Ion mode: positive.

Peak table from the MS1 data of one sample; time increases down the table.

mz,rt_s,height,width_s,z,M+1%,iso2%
551.526,905,5.5e1,4,-,-,-
583.515,905,5.2e1,6,-,-,-
498.513,905,4.4e1,5,-,-,-
630.593,905,4.1e1,5,-,-,-
570.465,906,1.1e2,5,-,-,-
423.360,906,7.4e1,5,-,-,-
411.361,906,5.6e1,11,-,-,-
366.321,906,5.5e1,8,-,-,-
632.611,906,4.6e1,2,-,-,-
646.612,906,4.5e1,9,-,-,-
391.291,906,4.4e1,8,-,-,-
483.464,906,7.0e1,5,-,-,-
408.359,906,4.8e1,3,-,-,-
433.355,906,4.7e1,9,-,-,-
660.640,906,4.4e1,4,-,-,-
393.321,906,3.1e1,6,-,-,-
490.436,907,7.6e1,7,-,-,-
538.532,907,7.4e1,8,-,-,-
463.403,907,6.5e1,3,-,-,-
488.412,907,5.7e1,5,-,-,-
550.524,907,7.9e1,14,-,-,-
443.343,907,6.7e1,10,1,47,-
501.414,907,6.6e1,14,-,-,-
554.446,907,5.4e1,6,-,-,-
602.559,907,5.2e1,6,-,-,-
648.638,907,5.1e1,5,-,-,-
336.323,907,5.1e1,4,-,-,-
525.514,907,4.8e1,4,-,-,-
629.516,907,4.7e1,8,-,-,-
575.534,907,4.6e1,5,-,-,-
153.955,907,4.2e1,25,-,-,-
180.959,907,3.5e1,3,-,-,-
112.520,908,1.1e2,52,-,-,-
445.338,908,8.6e1,3,-,-,-
527.435,908,8.1e1,5,-,-,-
615.517,908,6.8e1,6,-,-,-
622.283,908,6.8e1,8,-,-,-
485.391,908,6.6e1,25,-,-,-
470.466,908,6.1e1,10,-,-,-
644.505,908,5.1e1,8,-,-,-
716.567,908,4.6e1,4,-,-,-
139.929,908,3.9e1,21,-,-,-
448.378,908,3.6e1,6,-,-,-
313.908,908,3.3e1,14,-,-,-
476.418,908,9.3e1,9,-,-,-
465.412,908,9.1e1,13,-,-,-
501.407,908,7.2e1,11,-,-,-
568.581,908,4.8e1,11,-,-,-
747.566,908,3.3e1,5,-,-,-
536.506,909,8.1e1,6,-,-,-
462.402,909,5.6e1,20,-,-,-
632.596,909,5.3e1,3,-,-,-
409.351,909,4.9e1,3,-,-,-
525.507,909,4.8e1,4,-,-,-
554.568,909,4.7e1,6,-,-,-
368.307,909,3.4e1,3,-,-,-
111.282,909,3.3e1,5,-,-,-
110.019,909,3.2e1,15,-,-,-
621.277,909,1.3e2,9,-,-,-
477.421,909,9.2e1,21,-,-,-
515.436,909,8.9e1,10,-,-,-
115.967,909,8.4e1,42,-,-,-
453.409,909,7.5e1,6,-,-,-
566.559,909,7.3e1,11,-,-,-
612.537,909,5.5e1,5,-,-,-
659.522,909,5.4e1,23,-,-,-
101.012,909,5.1e1,31,-,-,-
156.993,909,4.7e1,5,-,-,-
804.607,909,4.7e1,5,-,-,-
593.574,909,4.5e1,4,-,-,-
286.909,909,4.2e1,15,-,-,-
351.274,909,3.3e1,8,-,-,-
664.669,909,3.2e1,7,-,-,-
482.451,910,1.6e2,4,-,-,-
529.454,910,1.5e2,6,-,-,-
528.425,910,1.4e2,39,-,-,-
182.965,910,1.2e2,41,-,-,-
504.449,910,9.7e1,38,-,-,-
502.425,910,6.6e1,4,-,-,-
459.355,910,6.1e1,13,-,-,-
427.387,910,5.4e1,9,-,-,-
609.524,910,4.6e1,5,-,-,-
270.282,910,4.2e1,10,-,-,-
117.963,910,3.6e1,37,-,-,-
570.473,910,1.3e2,14,-,-,-
506.470,910,1.3e2,22,-,-,-
510.498,910,1.1e2,7,-,-,-
552.541,910,9.2e1,9,-,-,-
535.484,910,9.0e1,5,-,-,-
498.406,910,7.9e1,4,-,-,-
599.513,910,7.7e1,3,-,-,-
436.383,910,6.8e1,12,-,-,-
470.459,910,6.4e1,3,-,-,-
541.448,910,5.8e1,8,-,-,-
408.367,910,5.6e1,7,-,-,-
450.399,910,5.2e1,8,-,-,-
707.506,910,4.3e1,5,-,-,-
547.494,911,8.3e1,14,-,-,-
487.393,911,8.1e1,6,-,-,-
597.504,911,6.5e1,7,-,-,-
